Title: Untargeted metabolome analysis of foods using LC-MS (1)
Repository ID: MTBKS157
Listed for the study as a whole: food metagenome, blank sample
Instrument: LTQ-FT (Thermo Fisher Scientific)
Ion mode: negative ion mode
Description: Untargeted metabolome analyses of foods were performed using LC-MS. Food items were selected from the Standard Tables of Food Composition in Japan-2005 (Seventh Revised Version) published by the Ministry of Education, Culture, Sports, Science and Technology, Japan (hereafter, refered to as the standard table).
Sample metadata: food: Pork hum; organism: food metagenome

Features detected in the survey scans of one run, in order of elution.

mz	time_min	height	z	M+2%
462.645	11.48	3.5e4	-	-
594.625	11.48	3.2e4	-	-
520.604	11.48	3.2e4	-	-
816.387	11.48	3.2e4	-	-
324.763	11.48	3.1e4	-	-
832.943	11.48	3.0e4	-	-
892.899	11.48	3.0e4	-	-
456.700	11.48	2.8e4	-	-
516.609	11.48	2.8e4	-	-
552.430	11.48	2.8e4	-	-
806.401	11.48	2.8e4	-	-
824.419	11.48	2.8e4	-	-
382.721	11.48	2.7e4	-	-
646.549	11.48	2.7e4	-	-
388.712	11.48	1.9e4	-	-
586.594	11.51	7.4e4	-	-
270.798	11.51	6.1e4	-	-
826.369	11.51	5.2e4	-	-
824.373	11.51	4.7e4	-	-
528.635	11.51	4.3e4	-	-
828.367	11.51	4.2e4	-	-
518.606	11.51	3.7e4	-	-
596.622	11.51	3.2e4	-	-
460.647	11.51	3.1e4	-	-
458.651	11.51	3.0e4	-	-
470.677	11.51	2.7e4	-	-
424.942	11.51	2.5e4	-	-
772.987	11.51	2.4e4	-	-
830.453	11.51	2.3e4	-	-
530.632	11.51	2.3e4	-	-
816.431	11.51	2.1e4	-	-
460.353	11.51	2.1e4	-	-
654.582	11.51	2.0e4	-	-
602.567	11.51	2.0e4	-	-
696.476	11.51	2.0e4	-	-
710.452	11.51	1.8e4	-	-
592.539	11.54	5.6e4	-	-
609.141	11.54	5.0e4	-	-
613.799	11.54	4.9e4	-	-
690.521	11.54	4.9e4	-	-
774.985	11.54	4.2e4	-	-
789.164	11.54	3.8e4	-	-
594.535	11.54	3.6e4	-	-
552.421	11.54	3.5e4	-	-
830.363	11.54	3.4e4	-	-
468.680	11.54	3.1e4	-	-
394.589	11.54	3.0e4	-	-
344.820	11.54	2.5e4	-	-
590.542	11.54	2.4e4	-	-
644.552	11.54	2.3e4	-	-
284.775	11.54	2.2e4	-	-
776.981	11.54	2.0e4	-	-
596.533	11.54	1.9e4	-	-
598.620	11.54	1.8e4	-	-
569.231	11.56	6.3e4	-	-
715.029	11.56	3.3e4	-	-
480.815	11.56	2.9e4	-	-
520.090	11.56	2.8e4	-	-
785.014	11.56	2.7e4	-	-
668.894	11.56	2.5e4	-	-
667.099	11.56	2.3e4	-	-
615.086	11.56	2.1e4	-	-
563.006	11.59	7.0e4	-	-
556.971	11.59	6.7e4	-	-
966.132	11.59	6.2e4	-	-
659.068	11.59	6.0e4	-	-
751.779	11.59	5.1e4	-	-
670.891	11.59	4.4e4	-	-
520.341	11.59	3.5e4	-	-
754.854	11.59	2.8e4	-	-
424.935	11.59	2.7e4	-	-
602.112	11.59	2.6e4	-	-
359.741	11.59	2.2e4	-	-
539.138	11.61	7.6e4	-	-
847.075	11.61	7.6e4	-	-
610.572	11.61	7.5e4	-	-
481.137	11.61	7.1e4	-	-
839.173	11.61	6.9e4	-	-
846.079	11.61	6.8e4	-	-
518.467	11.61	6.3e4	-	-
483.724	11.61	6.0e4	-	-
671.969	11.61	5.9e4	-	-
568.951	11.61	5.6e4	-	-
628.077	11.61	5.6e4	-	-
615.796	11.61	5.5e4	-	-
518.840	11.61	5.5e4	-	-
483.075	11.61	5.3e4	-	-
447.089	11.61	5.3e4	-	-
518.093	11.61	5.1e4	-	-
450.507	11.61	5.0e4	-	-
845.085	11.61	4.8e4	-	-
379.093	11.61	4.6e4	-	-
520.718	11.61	4.5e4	-	-
480.173	11.61	4.3e4	-	-
560.762	11.61	4.2e4	-	-
572.945	11.61	4.1e4	-	-
1129.421	11.61	3.7e4	-	-
343.119	11.61	3.7e4	-	-
750.994	11.61	3.7e4	-	-
749.430	11.61	3.1e4	-	-
449.086	11.61	3.1e4	-	-
450.790	11.61	2.7e4	-	-
517.597	11.61	2.7e4	-	-
516.235	11.61	2.7e4	-	-
127.331	11.61	2.1e4	-	-
453.034	11.64	7.6e4	-	-
613.822	11.64	6.8e4	-	-
455.031	11.64	6.2e4	-	-
1343.904	11.64	6.1e4	-	-
613.696	11.64	6.1e4	-	-
690.547	11.64	6.0e4	-	-
480.494	11.64	5.5e4	-	-
479.853	11.64	5.2e4	-	-
1354.019	11.64	5.1e4	-	-
482.104	11.64	5.0e4	-	-
424.955	11.64	4.7e4	-	-
561.638	11.64	4.6e4	-	-
481.781	11.64	4.3e4	-	-
379.083	11.64	4.3e4	-	-
559.454	11.64	4.1e4	-	-
674.489	11.64	3.8e4	-	-
562.516	11.64	3.6e4	-	-
1104.858	11.64	3.3e4	-	-
842.118	11.64	3.1e4	-	-
564.724	11.64	3.0e4	-	-
449.944	11.64	2.9e4	-	-
448.262	11.64	2.9e4	-	-
559.890	11.64	2.8e4	-	-
517.349	11.64	2.8e4	-	-
451.072	11.64	2.7e4	-	-
1183.285	11.68	6.7e4	-	-
1348.941	11.68	5.2e4	-	-
779.176	11.68	4.5e4	-	-
394.604	11.68	3.6e4	-	-
179.056	11.68	3.2e4	-	-
449.382	11.68	2.7e4	-	-
502.219	11.68	2.5e4	-	-
359.745	11.68	1.6e4	-	-
1127.651	11.72	7.8e4	-	-
930.223	11.72	5.6e4	-	-
1038.296	11.72	5.5e4	-	-
883.270	11.72	4.5e4	-	-
1025.327	11.72	4.5e4	-	-
379.107	11.72	4.4e4	-	-
725.204	11.72	3.8e4	-	-
870.230	11.72	3.1e4	-	-
381.091	11.72	2.9e4	-	-
379.115	11.72	1.2e4	-	-
812.271	11.75	6.8e4	1	-
1125.887	11.75	6.6e4	-	-
1047.310	11.75	4.9e4	-	-
1018.345	11.75	4.6e4	-	-
1104.915	11.75	3.9e4	-	-
723.252	11.75	3.6e4	-	-
1295.471	11.75	3.5e4	-	-
681.194	11.75	2.5e4	-	-
378.089	11.75	2.1e4	-	-
791.220	11.78	5.7e4	1	-
561.180	11.78	3.9e4	-	-
690.561	11.78	3.6e4	-	-
789.213	11.78	2.7e4	-	-
747.280	11.78	2.7e4	-	-
957.137	11.78	2.7e4	-	-
611.609	11.78	2.7e4	-	-
424.961	11.78	2.4e4	-	-
563.178	11.78	2.1e4	-	-
146.046	11.78	1.3e4	-	-
733.261	11.81	5.9e4	-	-
996.364	11.81	3.8e4	-	-
1350.510	11.81	3.0e4	-	-
328.125	11.81	2.7e4	-	-
1113.395	11.81	2.5e4	-	-
1325.449	11.81	2.3e4	-	-
379.113	11.81	1.5e4	-	-
488.162	11.84	5.5e4	-	-
146.046	11.84	4.2e4	-	-
1337.466	11.84	3.6e4	-	-
908.240	11.84	3.5e4	-	-
872.264	11.84	3.4e4	-	-
1323.948	11.84	2.2e4	-	-
527.075	11.84	2.0e4	-	-
1080.880	11.87	5.3e4	-	-
995.415	11.87	5.2e4	-	-
807.216	11.87	4.1e4	-	-
651.283	11.87	3.9e4	-	-
1228.472	11.87	3.2e4	-	-
1118.885	11.87	3.2e4	-	-
564.280	11.87	2.8e4	-	-
609.535	11.87	2.5e4	-	-
564.110	11.87	2.0e4	-	-
942.296	11.90	7.5e4	-	-
783.217	11.90	5.8e4	-	-
954.268	11.90	5.8e4	-	-
181.071	11.90	5.7e4	-	-
379.083	11.90	4.7e4	-	-
610.137	11.90	4.3e4	-	-
389.130	11.90	4.1e4	-	-
944.293	11.90	3.6e4	-	-
1110.392	11.90	3.1e4	-	-
745.547	11.90	3.0e4	-	-
279.049	11.90	2.9e4	-	-
423.048	11.90	2.3e4	-	-
591.225	11.93	6.3e4	-	-
947.285	11.93	5.4e4	1	-
181.072	11.93	5.1e4	-	-
992.298	11.93	4.3e4	-	-
905.192	11.93	4.3e4	-	-
707.238	11.93	4.0e4	-	-
399.127	11.93	4.0e4	-	-
845.189	11.93	3.9e4	-	-
613.808	11.93	3.7e4	-	-
602.207	11.93	2.8e4	-	-
976.251	11.93	2.8e4	-	-
394.595	11.93	2.6e4	-	-
363.106	11.93	2.1e4	-	-
667.160	11.93	1.8e4	-	-
499.060	11.95	6.3e4	-	-
1023.338	11.95	3.5e4	-	-
920.722	11.95	2.2e4	-	-
713.156	11.95	1.8e4	-	-
1045.327	11.97	6.7e4	-	-
570.126	11.97	5.0e4	-	-
474.194	11.97	3.1e4	-	-
423.050	11.97	2.9e4	-	-
701.195	12.00	7.6e4	-	-
830.268	12.00	7.3e4	-	-
703.240	12.00	7.0e4	-	-
1178.444	12.00	6.3e4	-	-
965.379	12.00	6.1e4	-	-
509.172	12.00	4.2e4	-	-
425.049	12.00	2.9e4	-	-
552.429	12.00	2.5e4	-	-
672.223	12.00	2.1e4	-	-
218.052	12.00	2.0e4	-	-
1096.450	12.04	7.6e4	1	-
1092.408	12.04	5.8e4	-	-
832.264	12.04	5.2e4	-	-
905.375	12.04	5.1e4	-	-
1094.404	12.04	5.1e4	-	-
610.257	12.04	3.9e4	-	-
770.294	12.04	3.5e4	-	-
668.215	12.04	3.2e4	-	-
166.039	12.04	1.8e4	-	-
481.184	12.04	1.6e4	-	-
1298.589	12.07	7.3e4	1	-
479.187	12.07	6.4e4	-	-
748.274	12.07	6.3e4	-	-
895.318	12.07	4.0e4	-	-
1167.517	12.07	3.9e4	-	-
1014.456	12.07	3.5e4	-	-
502.216	12.07	2.1e4	-	-
1032.435	12.07	2.1e4	-	-
516.728	12.07	1.6e4	-	-
621.247	12.11	7.7e4	-	-
1427.660	12.11	7.1e4	1	70
1119.503	12.11	6.1e4	-	-
883.384	12.11	5.8e4	-	-
428.178	12.11	5.6e4	-	-
1145.527	12.11	5.3e4	-	-
752.316	12.11	5.0e4	-	-
919.363	12.11	4.1e4	-	-
788.292	12.11	4.0e4	-	-
1272.553	12.11	3.7e4	-	-
1274.552	12.11	3.4e4	-	-
741.325	12.11	3.3e4	-	-
657.223	12.11	3.3e4	-	-
1050.432	12.11	3.2e4	-	-
1403.622	12.11	2.9e4	-	-
859.359	12.11	2.7e4	-	-
613.794	12.11	2.6e4	-	-
1012.411	12.11	2.4e4	-	-
734.265	12.11	1.8e4	-	-
464.154	12.15	6.7e4	-	-
1141.485	12.15	5.6e4	1	91
619.202	12.15	5.6e4	-	-
333.085	12.15	5.2e4	-	-
466.152	12.15	4.9e4	-	-
857.362	12.15	4.0e4	-	-
1121.500	12.15	3.8e4	-	-
1108.460	12.15	3.8e4	-	-
897.314	12.15	3.2e4	-	-
486.136	12.15	3.1e4	-	-
1276.597	12.15	3.0e4	-	-
335.082	12.15	3.0e4	-	-
736.262	12.15	2.1e4	-	-
599.217	12.15	2.0e4	-	-
620.160	12.19	5.0e4	-	-
846.322	12.19	4.5e4	-	-
977.392	12.19	4.3e4	-	-
750.271	12.19	4.0e4	-	-
1239.532	12.19	3.7e4	-	-
938.465	12.19	3.6e4	-	-
882.298	12.19	3.5e4	1	-
751.228	12.19	3.0e4	-	-
712.303	12.19	2.8e4	-	-
678.323	12.19	2.7e4	-	-
1225.542	12.19	2.5e4	-	-
1010.415	12.19	2.4e4	-	-
691.306	12.19	1.8e4	-	-
609.536	12.19	1.4e4	-	-
395.085	12.19	1.4e4	-	-
584.183	12.22	7.0e4	-	-
453.114	12.22	4.1e4	-	-
545.257	12.22	3.9e4	-	-
867.351	12.22	2.4e4	-	-
642.141	12.22	2.2e4	-	-
904.279	12.22	2.1e4	-	-
489.091	12.22	1.3e4	-	-
1020.457	12.25	5.2e4	-	-
627.249	12.25	3.6e4	-	-
865.353	12.25	3.3e4	-	-
581.233	12.25	3.3e4	-	-
355.067	12.25	2.7e4	-	-
797.245	12.25	2.4e4	-	-
275.088	12.25	2.2e4	-	-
357.064	12.25	1.6e4	-	-
714.299	12.25	1.4e4	-	-
758.319	12.28	4.6e4	-	-
1001.403	12.28	2.4e4	-	-
603.215	12.28	2.1e4	-	-
739.263	12.31	2.8e4	-	-
987.413	12.31	2.1e4	-	-
789.191	12.31	2.1e4	-	-
1110.392	12.31	2.1e4	-	-
775.240	12.31	2.1e4	-	-
761.250	12.31	1.7e4	-	-
837.242	12.31	1.4e4	-	-
477.125	12.33	4.8e4	-	-
725.273	12.33	3.2e4	-	-
509.093	12.33	3.1e4	-	-
800.177	12.33	2.7e4	-	-
644.171	12.33	2.7e4	-	-
690.554	12.33	2.5e4	-	-
706.171	12.33	2.4e4	-	-
685.207	12.33	2.3e4	-	-
382.102	12.33	2.2e4	-	-
797.223	12.33	2.2e4	-	-
574.247	12.33	1.6e4	-	-
552.444	12.33	1.6e4	-	-
523.156	12.33	1.5e4	-	-
667.160	12.35	6.1e4	1	-
955.257	12.35	4.3e4	-	-
688.171	12.35	2.9e4	-	-
666.153	12.35	2.6e4	-	-
941.268	12.35	2.5e4	-	-
952.326	12.35	2.5e4	-	-
600.156	12.35	1.6e4	-	-
668.150	12.35	1.4e4	-	-
715.100	12.38	5.1e4	-	-
824.188	12.38	4.0e4	-	-
846.171	12.38	3.1e4	-	-
791.095	12.38	2.7e4	-	-
879.216	12.38	2.6e4	-	-
977.239	12.38	2.6e4	-	-
535.084	12.38	2.4e4	-	-
1040.182	12.38	2.3e4	-	-
463.135	12.38	1.8e4	-	-
821.256	12.38	1.7e4	-	-
479.162	12.38	1.6e4	-	-
717.161	12.38	1.3e4	-	-
597.084	12.38	1.3e4	-	-
347.053	12.38	1.2e4	-	-
444.033	12.41	7.5e4	-	-
748.145	12.41	7.5e4	1	39
852.240	12.41	4.9e4	1	-
1059.234	12.41	3.6e4	-	-
606.086	12.41	2.4e4	-	-
1034.318	12.41	1.6e4	-	-
586.093	12.41	1.5e4	-	-
723.232	12.44	7.3e4	-	-
706.122	12.44	4.5e4	1	-
810.146	12.44	4.0e4	-	-
788.163	12.44	2.4e4	-	-
406.012	12.44	2.3e4	-	-
1035.220	12.44	1.6e4	-	-
941.217	12.44	1.2e4	-	-
669.108	12.48	7.5e4	1	-
441.101	12.48	7.4e4	-	-
691.089	12.48	2.4e4	-	-
466.015	12.48	2.3e4	-	-
305.018	12.48	1.8e4	-	-
547.236	12.48	1.7e4	-	-
646.080	12.48	1.6e4	-	-
806.104	12.48	1.4e4	-	-
785.233	12.48	1.3e4	-	-
885.286	12.48	1.2e4	-	-
603.154	12.51	3.8e4	1	-
1010.306	12.51	1.2e4	-	-
437.060	12.54	5.9e4	-	-
681.209	12.54	5.8e4	1	-
660.129	12.54	4.3e4	1	-
724.135	12.54	4.0e4	-	-
504.124	12.54	3.8e4	-	-
682.111	12.54	3.1e4	-	-
781.192	12.54	3.1e4	-	-
645.097	12.54	2.9e4	1	-
499.060	12.54	2.5e4	-	-
661.113	12.54	2.2e4	-	-
420.022	12.54	1.9e4	-	-
672.177	12.54	1.8e4	-	-
